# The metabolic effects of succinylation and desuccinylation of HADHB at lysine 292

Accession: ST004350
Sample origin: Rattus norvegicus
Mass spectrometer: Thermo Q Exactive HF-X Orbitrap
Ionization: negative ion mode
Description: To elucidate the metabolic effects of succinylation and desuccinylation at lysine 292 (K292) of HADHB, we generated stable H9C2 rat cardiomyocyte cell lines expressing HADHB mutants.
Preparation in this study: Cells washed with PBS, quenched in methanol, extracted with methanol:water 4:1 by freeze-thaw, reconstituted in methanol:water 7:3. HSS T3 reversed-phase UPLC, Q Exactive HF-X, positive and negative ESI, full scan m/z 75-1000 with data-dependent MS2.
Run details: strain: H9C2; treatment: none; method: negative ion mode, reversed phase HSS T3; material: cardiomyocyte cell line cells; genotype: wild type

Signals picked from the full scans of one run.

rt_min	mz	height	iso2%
2.31	355.1257	1.9e6	-
2.31	197.0561	1.4e6	-
2.31	434.1297	9.7e5	-
2.32	301.0775	7.1e5	-
2.33	408.0892	1.8e6	-
2.33	287.1140	1.1e6	-
2.33	425.1052	5.9e5	-
2.33	110.0349	5.5e5	-
2.34	279.0986	3.2e6	-
2.34	271.9396	2.0e6	-
2.34	182.0535	1.9e6	-
2.34	265.1322	1.7e6	-
2.34	289.0087	1.5e6	-
2.34	327.1328	1.1e6	-
2.34	194.0454	8.8e5	-
2.34	199.0585	5.7e5	-
2.36	113.0595	9.2e5	-
2.36	110.0234	6.4e5	-
2.36	133.0128	6.2e5	-
2.37	255.9911	6.8e6	-
2.37	257.9880	4.5e6	-
2.37	234.0082	4.4e6	-
2.37	181.0049	3.6e6	-
2.37	317.9926	3.4e6	-
2.37	296.0088	3.4e6	-
2.37	236.0057	2.7e6	-
2.37	172.0061	2.4e6	-
2.37	424.1025	2.3e6	-
2.37	421.0517	1.7e6	-
2.37	319.9882	1.6e6	-
2.37	298.0057	1.5e6	-
2.37	402.1224	1.5e6	-
2.37	183.0029	1.5e6	-
2.37	310.0446	1.5e6	-
2.37	482.9604	1.1e6	-
2.37	260.1325	1.0e6	-
2.37	175.0607	6.9e5	-
2.38	145.0495	3.4e6	-
2.38	350.0763	2.5e6	-
2.38	419.0524	2.1e6	-
2.38	392.1198	1.8e6	-
2.38	144.0442	1.1e6	-
2.38	362.0386	1.0e6	-
2.38	128.0112	8.5e5	-
2.38	94.9894	7.1e5	-
2.39	492.6996	6.1e6	-
2.39	414.5883	2.6e6	-
2.39	162.0547	1.9e6	-
2.39	334.9801	8.3e5	-
2.39	119.9458	8.2e5	-
2.39	229.0282	6.8e5	-
2.39	130.0123	6.7e5	-
2.41	129.0724	3.9e6	-
2.41	342.5660	3.3e6	-
2.41	129.0334	2.2e6	-
2.41	102.0266	1.7e6	-
2.41	411.1267	1.4e6	-
2.41	319.0961	1.2e6	-
2.41	267.0803	1.0e6	-
2.42	449.6853	3.4e6	-
2.42	363.5716	3.0e6	-
2.42	85.0646	2.8e6	-
2.42	128.6709	1.9e6	-
2.42	132.0620	1.2e6	-
2.42	222.0766	1.1e6	-
2.42	301.0090	1.0e6	-
2.42	127.0137	9.9e5	-
2.42	189.0763	9.0e5	-
2.43	728.1553	3.9e6	-
2.43	176.0376	3.5e6	-
2.43	129.0825	1.2e6	-
2.43	239.0080	1.0e6	-
2.43	163.0390	8.7e5	-
2.44	899.3749	2.4e6	-
2.44	99.0439	2.3e6	-
2.44	129.4397	2.2e6	-
2.44	212.0611	1.6e6	-
2.44	372.1288	1.5e6	-
2.46	143.0340	2.1e6	-
2.46	591.2479	1.6e6	-
2.46	195.1131	1.0e6	-
2.46	129.0291	9.1e5	-
2.47	462.1142	6.3e6	-
2.47	190.0529	5.5e6	-
2.47	297.4431	2.3e6	-
2.47	484.0946	1.0e6	-
2.47	89.0427	6.1e5	-
2.48	560.0870	1.6e6	-
2.48	260.5629	1.1e6	-
2.48	243.0612	1.0e6	-
2.48	538.1025	9.2e5	-
2.49	148.0424	1.6e6	-
2.49	197.5665	1.1e6	-
2.49	117.9271	1.0e6	-
2.49	231.0799	1.0e6	-
2.49	297.2425	8.4e5	-
2.49	94.9892	7.4e5	-
2.49	88.0028	6.6e5	-
2.49	116.0421	5.3e5	-
2.51	524.9290	1.3e6	-
